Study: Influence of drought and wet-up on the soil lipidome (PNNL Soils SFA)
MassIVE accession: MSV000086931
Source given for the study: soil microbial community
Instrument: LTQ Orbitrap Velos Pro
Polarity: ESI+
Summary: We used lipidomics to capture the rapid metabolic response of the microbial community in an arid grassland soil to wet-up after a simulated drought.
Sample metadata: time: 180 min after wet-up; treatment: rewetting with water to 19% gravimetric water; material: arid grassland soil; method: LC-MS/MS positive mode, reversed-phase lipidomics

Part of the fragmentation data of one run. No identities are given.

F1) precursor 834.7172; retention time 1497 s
mz,intensity
545.4568,4
547.5078,6
563.5441,12
569.5137,4
798.9233,6
799.7911,6
816.8436,100
817.7291,16

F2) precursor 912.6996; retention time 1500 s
mz,intensity
259.1654,12
335.2698,14
337.2701,5
591.5266,25
593.5300,30
599.5909,7
615.5867,15
617.5595,13
619.5491,64
621.5670,42
877.8059,13
894.1119,12
895.0090,72
895.8063,100

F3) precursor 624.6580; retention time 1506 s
mz,intensity
97.1007,2
111.1165,1
266.2838,3
284.2945,7
300.3255,22
302.3052,1
312.3255,2
328.3569,1
340.3567,4
356.3882,22
368.3878,2
588.6042,2
606.6160,29
624.6641,100

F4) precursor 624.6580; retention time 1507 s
mz,intensity
300.3441,22
356.3850,27
606.6778,100
607.4441,3

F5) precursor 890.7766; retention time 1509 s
mz,intensity
593.5154,3
594.5212,5
595.5392,15
596.5620,23
597.5638,31
598.5826,4
599.5548,4
612.3684,5
846.9316,5
854.9035,5
855.8527,13
872.0027,4
873.0273,100
873.8552,57

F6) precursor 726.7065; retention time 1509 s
mz,intensity
668.7090,11
670.6019,4
689.8011,4
690.7133,8
707.7831,35
708.7274,100
709.6686,11

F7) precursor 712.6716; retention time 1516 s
mz,intensity
245.2266,4
262.2524,24
263.2553,26
264.2444,8
280.2629,26
281.2664,29
282.2796,15
298.2737,14
299.2771,17
300.2896,9
658.6451,8
676.6540,42
693.6566,16
694.6635,100

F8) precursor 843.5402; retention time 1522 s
mz,intensity
503.2976,6
565.2764,100
825.8352,7

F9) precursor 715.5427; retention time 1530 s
mz,intensity
187.0825,3
225.1470,4
227.0783,5
529.5324,8
541.6036,5
591.4879,4
633.5427,4
659.7029,4
678.7705,5
679.7632,4
696.7552,100
697.7508,87

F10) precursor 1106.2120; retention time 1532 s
mz,intensity
296.3300,3
297.3335,3
552.6066,44
553.6099,100
554.6131,50

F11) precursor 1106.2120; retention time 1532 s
mz,intensity
552.7877,53
553.6870,100
554.6113,50

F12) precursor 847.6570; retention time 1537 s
mz,intensity
581.5135,5
635.5818,3
689.5863,8
811.8550,8
829.0840,22
829.8892,100
830.7810,4

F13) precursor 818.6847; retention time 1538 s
mz,intensity
95.0852,5
109.1007,5
184.0727,4
294.3152,8
326.3410,38
344.3513,13
475.4507,4
768.7581,25
786.7686,58
800.7852,100

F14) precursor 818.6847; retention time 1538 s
mz,intensity
786.8885,27
800.8720,100
801.7018,3

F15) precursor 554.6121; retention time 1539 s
mz,intensity
535.8192,100
536.7993,12

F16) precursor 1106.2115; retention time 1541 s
mz,intensity
296.3299,5
297.3344,3
552.6064,52
553.6099,100
554.6130,51

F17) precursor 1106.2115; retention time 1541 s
mz,intensity
552.6711,53
553.6472,100
554.6158,51

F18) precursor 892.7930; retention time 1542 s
mz,intensity
594.4315,5
595.5217,16
596.5046,35
597.4990,43
598.5076,11
599.5323,11
600.5521,3
857.0630,4
857.8187,9
875.0943,43
875.7943,100

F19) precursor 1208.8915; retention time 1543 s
mz,intensity
562.5623,3
644.4884,4
664.5339,4
672.5292,3
835.8024,51
853.7576,14
934.8143,3
1133.2841,5
1163.2014,5
1164.9933,7
1173.0642,11
1176.9244,4
1190.9382,100
1191.9993,7

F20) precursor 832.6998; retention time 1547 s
mz,intensity
397.4503,5
576.5023,3
796.8189,6
814.8563,100
815.9512,4

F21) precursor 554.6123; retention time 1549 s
mz,intensity
283.3190,1
296.3305,11
297.3340,17
298.3372,4
300.3251,1
301.3288,2
535.5995,8
536.6034,5
554.6133,100

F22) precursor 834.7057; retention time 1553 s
mz,intensity
798.8749,4
802.8394,5
816.8187,100
817.8147,4

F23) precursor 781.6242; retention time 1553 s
mz,intensity
613.4376,28
669.5004,100
725.5623,19

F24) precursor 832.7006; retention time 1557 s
mz,intensity
796.7874,4
800.8998,4
814.8033,100
815.6479,9

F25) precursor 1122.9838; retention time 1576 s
mz,intensity
652.6282,3
665.0444,4
694.6542,2
698.5930,3
708.6491,4
1054.8933,2
1076.9777,2
1087.0284,9
1088.0585,5
1090.7924,4
1094.9698,3
1104.9376,65
1105.8689,12
1122.9972,100

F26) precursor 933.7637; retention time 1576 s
mz,intensity
655.4223,3
677.7117,4
846.8685,9
858.0114,3
875.0227,5
875.8993,50
897.8772,10
901.8721,6
914.9311,23
915.8591,100
916.8975,12

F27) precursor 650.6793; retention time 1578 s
mz,intensity
267.2547,5
295.2922,75
323.3684,100
328.3921,14
351.3659,9
356.4011,14
618.6671,22
632.6442,16
633.5637,3

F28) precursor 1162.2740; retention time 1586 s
mz,intensity
580.6379,49
581.6411,100
582.6440,50

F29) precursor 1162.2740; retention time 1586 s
mz,intensity
580.7689,51
581.6793,100
582.6351,51

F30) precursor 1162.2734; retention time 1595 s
mz,intensity
580.6377,47
581.6409,100
582.6440,50

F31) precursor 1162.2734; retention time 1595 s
mz,intensity
580.7614,49
581.7262,100
582.7014,47

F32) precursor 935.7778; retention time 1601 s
mz,intensity
657.3120,12
664.6062,3
678.8468,4
848.8618,6
859.6304,5
875.9034,6
877.8542,15
889.9625,4
899.7713,12
900.9047,4
903.8898,9
917.0485,33
917.8871,100
918.8407,18

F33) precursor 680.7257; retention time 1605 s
mz,intensity
338.3859,4
356.3919,100
357.3646,10
424.4605,4
438.5235,3
662.7053,33
663.6428,4

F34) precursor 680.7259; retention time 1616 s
mz,intensity
323.3512,91
324.3651,100
325.3560,16
352.3839,5
356.3932,30
424.4626,32
438.4533,11
452.5518,5
662.8272,53
663.8457,11

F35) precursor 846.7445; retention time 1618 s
mz,intensity
546.5712,6
547.5491,19
548.5480,36
549.5447,40
573.5828,22
574.5624,77
575.5639,97
576.5681,7
577.5366,7
580.5179,5
601.6596,5
811.6744,12
829.0248,37
829.8221,100

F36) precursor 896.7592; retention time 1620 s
mz,intensity
573.5955,7
574.5833,18
575.5830,31
576.5864,47
577.5978,44
597.5814,9
598.5825,7
599.5839,24
601.5674,8
623.5777,11
625.5939,7
861.7718,8
879.0953,22
879.8400,100

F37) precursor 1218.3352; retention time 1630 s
mz,intensity
608.6691,48
609.6718,100
610.6752,49

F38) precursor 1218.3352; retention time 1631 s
mz,intensity
608.7990,50
609.7589,100
610.7063,48

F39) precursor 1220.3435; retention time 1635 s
mz,intensity
608.6700,16
609.6724,68
610.6757,100
611.6791,69
612.6832,18

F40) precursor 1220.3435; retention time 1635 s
mz,intensity
608.7419,17
609.7369,67
610.7150,100
611.6937,63
612.6871,17

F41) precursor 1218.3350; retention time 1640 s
mz,intensity
608.6689,48
609.6718,100
610.6751,47

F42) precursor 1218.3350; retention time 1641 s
mz,intensity
608.7505,52
609.7394,100
610.6970,54

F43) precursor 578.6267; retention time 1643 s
mz,intensity
578.2214,1
578.2650,1
578.3058,1
578.3479,1
578.3909,1
578.4321,2
578.4788,1
578.6138,100
578.7596,1
578.8111,1
578.8534,1
578.8948,1
578.9373,1
578.9789,1

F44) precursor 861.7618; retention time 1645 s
mz,intensity
561.5734,9
562.5101,12
564.5977,12
574.5924,8
575.5698,26
576.5420,42
578.5616,10
590.6119,19
591.5975,8
602.5736,11
825.6637,8
843.7659,88
844.7864,51
861.7711,100

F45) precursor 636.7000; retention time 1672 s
mz,intensity
324.4361,16
352.4694,18
618.8721,100
619.8229,19

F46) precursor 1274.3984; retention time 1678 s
mz,intensity
636.6998,51
637.7028,100
638.7065,51

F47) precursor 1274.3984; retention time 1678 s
mz,intensity
636.7836,49
637.7661,100
638.7416,53

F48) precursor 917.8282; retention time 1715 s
mz,intensity
547.4836,18
548.5173,22
590.6328,16
603.6025,31
604.6241,52
617.6486,43
618.6287,100
620.7370,11
630.6378,16
632.6519,22
645.6970,26
646.6805,67
899.8693,9
900.8911,72

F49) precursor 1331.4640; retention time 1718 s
mz,intensity
664.8522,37
665.8511,100
666.8352,89
667.8200,27

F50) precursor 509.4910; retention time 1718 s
mz,intensity
109.1285,21
111.1227,63
113.0612,27
123.1367,49
125.1266,22
141.0920,45
151.1356,32
155.1082,37
211.2632,61
249.2547,69
267.2166,100
283.2666,84
441.2689,23
491.3478,33

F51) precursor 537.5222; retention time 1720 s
mz,intensity
123.0755,26
127.1442,18
141.0585,29
151.1513,20
155.0912,34
169.2171,21
179.0929,23
183.1873,22
211.2618,40
267.1996,100
281.1798,19
311.3182,93
519.3974,82
520.2308,30

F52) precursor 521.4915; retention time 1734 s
mz,intensity
123.1283,11
135.0199,17
137.1313,9
177.2068,13
225.2176,26
237.2507,14
261.2896,48
265.2690,12
267.2523,13
279.2492,100
283.2878,13
293.3181,20
295.2970,26
503.4935,32

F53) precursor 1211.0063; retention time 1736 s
mz,intensity
518.4609,5
782.7753,11
831.0725,5
1123.0156,6
1150.7424,11
1151.4283,6
1152.8580,5
1158.0374,6
1167.2019,7
1174.9856,11
1176.1553,8
1193.1125,100
1193.8583,22
1195.0613,7

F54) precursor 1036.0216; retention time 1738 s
mz,intensity
475.4891,13
489.5043,11
493.4720,9
507.5087,11
511.5237,12
525.5654,18
567.5936,8
581.6141,10
585.5328,10
599.6063,12
617.5826,8
944.1066,12
962.0649,47
1018.0270,100

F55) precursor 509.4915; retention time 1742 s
mz,intensity
109.0493,9
111.1098,13
123.1218,10
125.0661,12
127.0523,12
141.1598,8
155.1846,8
207.0921,8
211.1981,14
249.1983,9
267.2711,17
283.3077,100
441.3267,15
491.3594,27

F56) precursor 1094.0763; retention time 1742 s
mz,intensity
833.2209,5
837.8427,4
851.7983,4
997.8259,4
1047.9498,7
1050.0514,5
1051.2258,4
1052.0879,5
1053.1172,4
1057.9908,16
1061.2556,6
1063.1827,5
1075.9757,100
1077.0438,4

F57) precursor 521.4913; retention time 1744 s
mz,intensity
121.0970,18
123.1600,29
135.0820,20
237.2451,24
251.2930,24
253.2745,21
261.2129,44
265.2201,25
267.2267,30
279.2610,100
283.2471,23
293.2881,23
295.2553,45
503.4903,80

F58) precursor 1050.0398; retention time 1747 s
mz,intensity
489.5516,15
507.5287,14
525.5242,26
539.5425,5
543.5623,9
581.6086,13
599.6492,17
617.6794,9
958.1343,12
975.4886,5
976.1439,40
994.1901,5
1013.9730,5
1032.1274,100

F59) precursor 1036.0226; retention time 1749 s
mz,intensity
475.5396,11
489.5767,11
493.4819,10
507.5781,8
511.4902,16
525.4769,19
567.5833,8
581.6938,9
599.5903,11
943.9817,17
962.0521,44
1017.4305,10
1018.0741,100
1018.9868,7

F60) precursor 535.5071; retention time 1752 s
mz,intensity
123.1009,17
135.1085,18
225.1743,13
239.1567,13
261.2213,38
265.1657,42
279.2263,59
281.0593,13
293.2550,30
296.3348,26
297.3071,23
309.2834,13
467.2657,100
517.4927,41
